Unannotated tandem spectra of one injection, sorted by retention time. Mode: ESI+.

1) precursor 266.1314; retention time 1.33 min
135.0435 2
145.0269 5
163.0392 41
164.0423 3
165.0434 2
177.0550 4
207.0652 100
208.0684 10

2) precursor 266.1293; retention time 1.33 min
135.0437 4
145.0287 3
163.0386 51
164.0414 5
177.0580 5
207.0659 100
208.0678 13
209.0687 4

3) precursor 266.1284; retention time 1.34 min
89.0386 3
135.0478 2
145.0283 7
163.0379 67
164.0411 4
177.0517 5
207.0649 100
208.0690 13
209.0777 2

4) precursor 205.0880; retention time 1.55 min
118.0648 100
132.0824 25
142.0641 15
143.0714 35
144.0799 33
146.0599 92
147.0609 13
159.0909 12
170.0585 19
188.0697 10

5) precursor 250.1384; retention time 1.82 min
119.0493 11
147.0428 52
148.0463 5
149.0615 5
191.0692 100
192.0758 6

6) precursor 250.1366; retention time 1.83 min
119.0482 11
147.0441 65
148.0493 5
191.0708 100
192.0694 10

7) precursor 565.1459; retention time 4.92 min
379.0807 31
409.0937 64
411.0963 26
427.0994 100
445.1050 24
481.1120 30
499.1231 25
511.1229 52
529.1371 38
547.1345 25

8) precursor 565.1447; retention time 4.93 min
379.0793 35
409.0945 50
427.1017 100
445.1111 31
469.1104 37
499.1228 29
511.1231 49
512.1275 27
529.1335 58
547.1404 48

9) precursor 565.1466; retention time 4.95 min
379.0781 43
409.0888 77
410.0988 28
427.0996 100
457.1102 48
469.1118 30
499.1214 39
511.1250 62
529.1274 60
547.1478 46

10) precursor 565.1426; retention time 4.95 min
379.0809 47
409.0970 55
427.0993 100
445.1108 48
457.1035 38
481.1025 46
499.1225 41
511.1241 73
529.1354 71
547.1379 43

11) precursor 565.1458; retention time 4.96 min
379.0835 37
409.0917 57
427.1007 100
445.1143 34
469.1074 36
481.1162 32
499.1224 31
511.1231 64
529.1339 68
547.1489 34

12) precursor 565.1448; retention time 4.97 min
379.0833 54
409.0915 91
427.0993 100
445.1103 44
469.1117 39
493.1053 45
499.1204 49
511.1222 82
529.1332 91
547.1456 62

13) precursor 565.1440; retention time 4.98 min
379.0802 43
409.0919 60
427.1012 100
445.1138 32
469.1159 32
481.1159 34
499.1243 34
511.1266 51
529.1341 61
547.1406 46

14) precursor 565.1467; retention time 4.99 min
379.0816 43
409.0911 74
427.0991 100
445.1132 45
457.1100 38
469.1115 46
499.1212 39
511.1232 72
529.1315 89
547.1387 49

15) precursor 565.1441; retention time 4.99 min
409.0904 68
427.0996 100
445.1089 35
457.1130 31
469.1109 32
481.1107 32
499.1227 36
511.1212 63
529.1359 84
547.1401 66

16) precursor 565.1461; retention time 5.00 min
379.0790 47
409.0908 89
427.1006 100
445.1072 40
457.1143 40
481.1098 47
499.1215 50
511.1204 73
529.1326 78
547.1454 62

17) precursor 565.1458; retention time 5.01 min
379.0776 47
409.0934 93
427.1018 100
445.1086 37
457.1141 39
469.1094 40
499.1232 37
511.1190 75
529.1362 71
547.1462 46

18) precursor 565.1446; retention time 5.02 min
379.0803 41
409.0907 66
427.1019 100
445.1098 32
469.1113 32
481.1107 28
499.1221 41
511.1226 62
529.1316 76
547.1442 55

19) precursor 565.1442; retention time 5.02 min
379.0821 37
409.0912 75
427.1023 100
445.1119 33
457.1097 30
481.1155 29
499.1195 40
511.1219 84
529.1309 71
547.1415 50

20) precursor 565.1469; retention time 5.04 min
379.0811 39
409.0913 74
427.1015 100
445.1089 31
457.1116 27
469.1158 26
499.1205 37
511.1226 69
529.1318 61
547.1455 49

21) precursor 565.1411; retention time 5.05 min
379.0813 38
409.0919 85
427.1020 100
445.1087 30
457.1151 28
481.1106 29
499.1173 42
511.1217 75
529.1317 81
547.1479 36

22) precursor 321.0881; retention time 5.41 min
91.0533 6
93.0705 4
95.0498 8
95.0764 3
119.0503 14
147.0439 100
148.0452 14
165.0494 3
177.0550 6
213.0427 4

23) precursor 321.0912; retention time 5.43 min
91.0542 2
95.0493 5
109.0458 2
119.0489 11
147.0454 100
148.0506 12
177.0636 3
266.7068 3

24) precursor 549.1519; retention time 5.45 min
363.0856 18
375.0892 27
393.0935 54
411.1033 100
412.1097 18
465.1214 27
483.1302 21
495.1223 51
496.1233 21
513.1479 22

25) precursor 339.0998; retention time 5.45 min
83.0459 7
85.0265 9
99.0421 7
117.0659 8
121.0610 6
145.0292 31
146.0281 6
177.0545 100
177.1064 9
178.0561 10

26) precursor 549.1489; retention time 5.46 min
363.0840 45
375.0932 24
393.0952 73
394.1068 23
411.1080 100
412.1122 34
465.1200 26
483.1289 30
495.1273 63
513.1326 44

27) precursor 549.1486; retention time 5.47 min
363.0835 27
375.0929 31
393.1006 87
394.0955 23
411.1086 100
412.1181 31
465.1183 40
495.1267 48
513.1335 31
531.1439 19

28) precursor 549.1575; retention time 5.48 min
363.0797 27
375.0822 25
393.0947 92
394.0988 22
411.1040 100
412.1117 31
465.1263 34
483.1329 28
495.1307 40
513.1310 30

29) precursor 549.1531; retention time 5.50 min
363.0825 36
375.0877 26
393.0963 82
394.1052 21
411.1091 100
412.1116 24
465.1160 36
495.1273 62
496.1297 23
513.1287 33

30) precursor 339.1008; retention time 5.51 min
81.0320 6
97.0269 7
109.0290 7
139.0351 14
145.0307 20
146.0390 10
147.0569 7
177.0546 100
178.0565 6
321.1022 5

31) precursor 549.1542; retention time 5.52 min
309.0758 21
363.0850 34
375.0830 29
393.0967 87
394.1014 35
411.1076 100
465.1127 32
483.1396 23
495.1252 54
513.1376 28

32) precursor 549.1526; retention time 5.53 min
309.0717 23
363.0835 51
375.0872 23
393.0998 75
411.1069 100
412.1064 37
465.1196 41
477.1096 23
495.1279 48
513.1502 35

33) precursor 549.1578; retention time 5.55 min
309.0723 26
363.0845 43
375.0825 34
393.0948 99
394.0978 29
411.1083 100
412.1196 28
465.1176 29
495.1246 63
496.1440 26

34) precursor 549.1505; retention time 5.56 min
363.0891 20
375.0970 20
393.1012 69
411.1074 100
412.1111 43
465.1098 35
483.1295 25
495.1282 41
496.1272 26
513.1631 23

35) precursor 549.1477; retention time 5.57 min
309.0793 35
363.0919 25
375.0898 30
393.0973 83
394.0984 30
411.1085 100
465.1111 40
495.1285 44
496.1266 23
513.1407 36

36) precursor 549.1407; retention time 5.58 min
363.0876 38
375.0927 34
393.0976 60
394.0976 33
411.1084 100
412.1097 32
465.1171 24
483.1339 21
495.1320 51
513.1371 45

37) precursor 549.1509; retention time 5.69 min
363.0858 29
375.0858 22
393.0969 97
394.1007 20
411.1093 100
412.1136 26
465.1190 24
483.1310 20
495.1286 59
513.1392 34

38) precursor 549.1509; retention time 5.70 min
309.0777 20
363.0836 32
375.0833 27
393.0971 87
411.1069 100
412.1078 24
465.1197 24
495.1261 53
496.1337 19
513.1439 23

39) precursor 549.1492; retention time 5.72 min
363.0837 33
375.0852 22
393.0978 75
394.0978 20
411.1064 100
412.1143 24
465.1192 23
483.1299 21
495.1292 41
513.1389 29

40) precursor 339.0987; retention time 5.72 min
71.0496 6
97.0281 11
117.0315 6
145.0296 23
146.0311 6
147.0476 6
149.0619 10
177.0546 100
178.0586 8
222.9621 6

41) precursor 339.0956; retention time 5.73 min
69.0356 6
81.0301 6
97.0288 5
117.0312 5
145.0304 36
145.0673 6
163.0997 5
177.0566 100
178.0536 11
193.0987 6

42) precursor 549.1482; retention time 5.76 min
363.0849 29
375.0842 21
393.0974 92
394.0968 22
411.1073 100
412.1094 22
465.1136 24
483.1250 19
495.1281 47
513.1454 23

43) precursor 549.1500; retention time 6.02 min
363.0826 66
381.0965 93
393.0973 83
423.1052 58
429.1135 87
435.1071 59
441.1208 67
453.1160 66
495.1258 94
513.1352 100

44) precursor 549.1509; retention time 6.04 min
363.0869 52
381.0948 100
393.0952 58
411.1077 50
429.1180 69
435.1053 48
441.1144 79
453.1145 70
495.1317 79
513.1384 65

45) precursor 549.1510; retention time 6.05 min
363.0854 69
381.0961 87
393.0953 77
411.1042 59
429.1159 89
441.1172 84
453.1210 82
495.1275 74
513.1389 100
531.1514 56

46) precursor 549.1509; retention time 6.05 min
363.0872 57
381.0948 78
393.0959 70
411.1116 76
429.1165 97
435.1086 71
441.1180 63
453.1168 100
495.1302 83
513.1389 97

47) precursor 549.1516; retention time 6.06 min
363.0887 93
381.0976 100
393.0958 63
429.1190 80
441.1178 99
453.1151 77
465.1155 62
477.1152 64
495.1285 74
513.1372 78

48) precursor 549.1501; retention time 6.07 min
363.0861 71
381.0948 92
393.0967 63
411.1065 64
429.1141 94
441.1153 81
453.1203 88
495.1261 100
513.1356 88
531.1465 56

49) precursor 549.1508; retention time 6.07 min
363.0864 63
381.0955 100
393.0964 68
411.1076 63
429.1186 96
441.1199 82
453.1159 87
477.1209 62
495.1248 82
513.1337 82

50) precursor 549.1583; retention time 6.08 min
363.0839 61
381.0971 100
393.0973 73
429.1158 53
435.1099 55
441.1204 53
453.1227 81
495.1295 68
513.1427 85
531.1466 54

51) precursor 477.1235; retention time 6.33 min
97.0312 6
127.0361 5
135.0419 9
145.0244 6
163.0383 100
164.0416 13
181.0474 5
307.0740 6
317.0536 8
325.0943 23

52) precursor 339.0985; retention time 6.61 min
81.0312 4
145.0266 35
177.0538 100
177.1095 8
178.0565 18
195.0747 5
279.1761 5

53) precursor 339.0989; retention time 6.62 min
71.0469 3
81.0331 4
97.0280 5
117.0335 3
145.0280 31
146.0343 3
149.0592 3
163.0411 3
177.0550 100
178.0584 14

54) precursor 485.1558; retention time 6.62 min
71.0483 29
85.0296 41
129.0553 21
145.0443 5
147.0663 6
177.0548 100
178.0553 10
195.0627 4
279.1088 3
339.1074 16

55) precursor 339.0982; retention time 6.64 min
85.0275 3
97.0277 6
117.0332 6
145.0284 34
146.0313 4
149.0601 3
177.0546 100
178.0589 12
195.0649 2

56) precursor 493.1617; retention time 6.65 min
97.0285 2
145.0317 6
177.0552 100
178.0575 13
195.0660 4
339.1051 22
340.1105 5

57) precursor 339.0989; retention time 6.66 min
97.0283 5
117.0329 3
145.0284 24
146.0331 3
149.0580 3
177.0543 100
178.0575 11
195.0639 2

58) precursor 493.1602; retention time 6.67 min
97.0288 3
145.0287 5
177.0546 100
178.0575 13
195.0647 4
339.1090 26
340.1092 4

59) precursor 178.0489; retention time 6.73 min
77.0395 6
78.0452 11
89.0382 100
90.0437 9
106.0398 17
117.0334 56
118.0376 10
134.0360 18
145.0290 9
149.0600 11

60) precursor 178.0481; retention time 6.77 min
77.0388 7
78.0457 15
89.0384 100
90.0415 6
91.0540 7
106.0415 9
117.0325 65
134.0349 25
145.0291 8
149.0609 14

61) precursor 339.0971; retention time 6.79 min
69.0326 3
85.0283 2
97.0275 5
117.0335 3
145.0285 25
146.0303 4
149.0584 3
177.0538 100
178.0592 10

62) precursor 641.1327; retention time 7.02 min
145.0406 4
177.0534 55
178.0643 4
303.0496 100
304.0587 15
339.1143 12
340.1094 5

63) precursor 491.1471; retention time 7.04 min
85.0235 4
145.0240 9
149.0973 5
163.0390 8
177.0553 100
178.0640 5
195.0728 6
331.0798 28
332.0767 8
339.1077 20

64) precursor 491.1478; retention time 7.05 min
81.0322 5
97.0456 3
153.0563 4
177.0537 100
178.0571 9
195.0628 6
274.1098 4
331.0837 33
339.1030 18
340.1088 5

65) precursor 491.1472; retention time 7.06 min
97.0286 3
145.0249 4
145.0596 3
153.0519 4
177.0551 100
178.0589 9
195.0673 5
321.0861 4
331.0859 26
339.1056 25

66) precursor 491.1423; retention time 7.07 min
97.0252 13
128.0592 5
153.0601 6
177.0555 100
178.0553 11
195.0641 5
331.0787 16
332.0846 6
339.1068 18
340.1261 6

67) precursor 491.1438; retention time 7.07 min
97.0291 7
145.0287 6
149.0930 4
153.0511 8
177.0540 100
178.0598 16
195.0618 5
331.0823 13
339.1031 17
340.1063 5

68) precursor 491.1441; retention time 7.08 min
97.0294 6
145.0298 8
149.0918 5
177.0553 100
178.0580 21
195.0620 7
331.0759 12
339.1050 26
340.1124 5
340.1597 5

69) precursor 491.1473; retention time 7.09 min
97.0270 4
145.0258 8
177.0543 100
178.0615 12
195.0642 6
321.0928 6
323.1352 4
331.0800 9
339.1031 23
340.1125 4

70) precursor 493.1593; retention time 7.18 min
96.0849 7
137.0646 5
145.0255 10
149.1292 6
177.0546 100
178.0592 17
339.1050 10

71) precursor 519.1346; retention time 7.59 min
117.0308 3
145.0319 3
163.0393 29
164.0405 4
177.0546 100
178.0540 11
195.0684 3
321.1075 6
322.0988 4
339.1092 9

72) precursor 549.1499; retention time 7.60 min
153.0149 5
177.0592 6
207.0651 9
255.0636 100
256.0659 20
287.0479 4
417.1113 14
418.1198 8
496.1241 4

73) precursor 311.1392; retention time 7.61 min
79.0535 24
81.0334 20
93.0677 46
97.0267 15
109.0294 12
111.0427 13
121.1000 19
149.0950 100
150.0965 19
167.1035 11

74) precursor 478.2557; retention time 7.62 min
81.0708 16
97.0308 8
127.0382 7
149.0955 100
150.0959 15
163.0431 8
167.1058 69
293.1382 25
311.1453 39
329.1626 17

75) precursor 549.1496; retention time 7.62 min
73.0317 5
163.0341 4
177.0499 4
255.0636 100
256.0703 22
256.1164 4
417.1237 14
417.2120 6
418.1200 17

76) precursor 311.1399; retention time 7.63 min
69.0329 18
79.0541 16
81.0340 14
85.0244 15
93.0693 50
97.0277 8
109.0273 13
121.1003 33
149.0947 100
150.0970 13

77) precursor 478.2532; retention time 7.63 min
81.0706 12
121.1036 10
149.0948 100
150.1050 8
167.1062 50
168.1119 6
293.1371 10
311.1458 44
312.1469 9
329.1581 25

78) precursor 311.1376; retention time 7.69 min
69.0331 16
79.0557 14
81.0329 24
85.0274 22
91.0552 8
93.0703 51
109.0303 12
121.1022 25
149.0959 100
167.1068 9

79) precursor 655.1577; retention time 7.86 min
177.0565 32
178.0519 4
287.0496 5
317.0635 100
317.2388 3
318.0673 18
319.0705 4
339.1027 5
479.0907 3
494.0692 3

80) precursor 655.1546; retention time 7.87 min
93.0658 4
177.0554 29
178.0584 4
207.0664 4
317.0651 100
318.0678 18
339.1255 3
480.1152 3

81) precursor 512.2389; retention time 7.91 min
97.0257 7
127.0360 8
149.0970 100
150.1029 15
167.1061 85
168.1097 10
293.1394 40
311.1471 78
312.1575 12
329.1587 39

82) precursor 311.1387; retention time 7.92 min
79.0544 23
81.0342 16
85.0276 15
93.0697 33
97.0285 12
109.0267 11
111.0459 12
121.1005 46
149.0956 100
167.1026 18

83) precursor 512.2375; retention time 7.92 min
121.1060 8
127.0398 10
149.0952 100
150.1012 9
167.1054 82
293.1341 28
311.1490 61
312.1496 11
329.1590 32
330.1565 16

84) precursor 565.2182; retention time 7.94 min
145.0264 3
177.0540 100
178.0573 11
195.0635 2
255.0590 7
256.0877 2
321.0899 6
339.1073 18
340.1122 3

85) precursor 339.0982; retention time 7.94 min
69.0328 8
85.0281 7
97.0360 6
111.0732 5
119.0871 7
133.0997 6
145.0295 31
163.0426 8
177.0553 100
178.0568 10

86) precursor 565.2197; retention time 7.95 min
145.0246 3
177.0545 100
178.0572 11
179.0568 2
195.0618 2
255.0657 3
321.0987 3
321.1408 2
339.1094 15

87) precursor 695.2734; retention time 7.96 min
97.0284 24
167.0331 64
168.0352 10
177.0539 83
207.1389 24
245.0816 7
273.0728 7
291.0858 100
292.0909 14
309.0963 33

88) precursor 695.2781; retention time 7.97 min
97.0275 25
167.0347 87
177.0547 93
178.0573 9
207.1398 21
245.0804 13
291.0855 100
292.0886 26
309.0947 45
310.1026 9

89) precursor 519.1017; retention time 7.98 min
85.0273 11
87.0058 8
99.0427 9
105.0176 9
109.0322 10
127.0371 12
159.0293 10
177.0524 20
271.0604 100
272.0630 25

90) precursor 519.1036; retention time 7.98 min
85.0278 15
99.0415 8
105.0132 6
109.0272 10
127.0392 20
145.0463 14
159.0315 10
177.0523 21
271.0593 100
272.0642 17

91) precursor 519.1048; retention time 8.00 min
81.0333 4
85.0279 12
97.0276 7
109.0279 12
127.0393 17
145.0463 10
159.0304 10
177.0518 11
271.0601 100
272.0657 18

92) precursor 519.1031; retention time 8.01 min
69.0318 5
85.0278 14
109.0275 9
127.0381 25
145.0507 10
159.0277 11
177.0525 5
231.0519 7
271.0611 100
272.0645 16

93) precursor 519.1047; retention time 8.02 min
81.0307 4
85.0281 12
109.0279 11
127.0398 22
145.0490 6
159.0289 8
177.0533 6
231.0477 5
271.0601 100
272.0638 19

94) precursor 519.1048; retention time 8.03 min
85.0277 9
97.0294 4
99.0411 5
105.0167 6
109.0288 9
127.0392 14
145.0475 7
159.0255 8
271.0599 100
272.0644 14

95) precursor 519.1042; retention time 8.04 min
85.0285 11
87.0075 7
97.0268 6
105.0187 8
109.0280 14
127.0382 26
145.0504 8
159.0267 10
271.0596 100
272.0654 20

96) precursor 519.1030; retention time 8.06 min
81.0328 4
85.0288 6
105.0193 5
109.0276 9
127.0389 25
145.0514 8
159.0286 13
177.0490 5
271.0594 100
272.0659 20

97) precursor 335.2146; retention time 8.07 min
81.0713 11
93.0691 17
105.0700 27
107.0872 15
119.0843 31
131.0838 10
133.1004 100
159.1163 35
185.1323 12
199.1482 11

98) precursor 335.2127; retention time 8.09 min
81.0697 10
93.0692 19
105.0688 17
119.0861 17
133.1011 100
137.0941 8
157.1009 7
159.1157 22
195.1147 8
213.1301 12

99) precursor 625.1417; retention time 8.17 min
177.0532 54
178.0560 5
287.0552 100
288.0583 17
317.0520 4
339.1107 4

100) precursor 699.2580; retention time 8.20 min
167.0380 9
177.0543 100
178.0542 13
179.0546 6
195.0724 6
219.1060 14
291.0883 5
339.1097 13
340.0963 7
373.1241 5

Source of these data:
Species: Eremophila annosocaulis
Acquired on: micrOTOF-Q II
Phylogenetic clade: h12
Setting: eremean
Material: leaf extract
Study: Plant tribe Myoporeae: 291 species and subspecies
